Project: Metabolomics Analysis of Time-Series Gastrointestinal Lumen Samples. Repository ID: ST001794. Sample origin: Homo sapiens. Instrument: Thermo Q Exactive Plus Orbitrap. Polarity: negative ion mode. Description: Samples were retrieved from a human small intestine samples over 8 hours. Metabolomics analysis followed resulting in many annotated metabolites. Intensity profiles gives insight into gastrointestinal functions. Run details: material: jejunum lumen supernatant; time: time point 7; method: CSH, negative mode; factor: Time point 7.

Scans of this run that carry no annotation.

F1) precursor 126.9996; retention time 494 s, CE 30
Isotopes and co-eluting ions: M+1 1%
above 25% of base peak	91.3933

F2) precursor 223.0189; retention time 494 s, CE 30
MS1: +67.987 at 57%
above 25% of base peak	141.0153
below 25%	99.0048 / 116.9704 / 141.0527 / 201.2503 / 209.1873

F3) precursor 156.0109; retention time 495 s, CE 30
above 25% of base peak	92.0490 / 156.0110
below 25%	78.9719 / 79.9795 / 100.9438

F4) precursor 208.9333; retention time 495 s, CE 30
above 25% of base peak	126.9997
below 25%	76.9684 / 127.0357 / 128.8678 / 141.0156 / 166.9826 / 191.1648

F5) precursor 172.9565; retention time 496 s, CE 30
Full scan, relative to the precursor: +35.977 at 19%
above 25% of base peak	154.9458
below 25%	76.9685 / 172.9564

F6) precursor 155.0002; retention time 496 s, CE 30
above 25% of base peak	72.9914
below 25%	73.0279

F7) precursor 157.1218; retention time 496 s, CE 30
above 25% of base peak	113.9247 / 157.1219
below 25%	75.0073 / 79.0776 / 89.0227 / 93.0523 / 96.9742 / 98.9378

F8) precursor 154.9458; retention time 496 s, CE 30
above 25% of base peak	154.9458
below 25%	72.9916 / 78.1181 / 127.2650 / 127.9895

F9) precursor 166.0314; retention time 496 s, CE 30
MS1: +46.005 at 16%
above 25% of base peak	70.3646 / 97.8813 / 110.4847 / 121.6134 / 125.9796

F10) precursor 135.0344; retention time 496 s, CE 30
above 25% of base peak	83.8894 / 84.8855 / 84.9253 / 89.9701 / 100.9771 / 109.1369 / 117.9543 / 118.1085 / 118.9719 / 126.1171 / 127.8409 / 129.8423

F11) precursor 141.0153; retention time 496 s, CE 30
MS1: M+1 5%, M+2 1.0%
above 25% of base peak	77.3933 / 92.5461 / 127.8252

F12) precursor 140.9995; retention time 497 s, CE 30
above 25% of base peak	74.0941
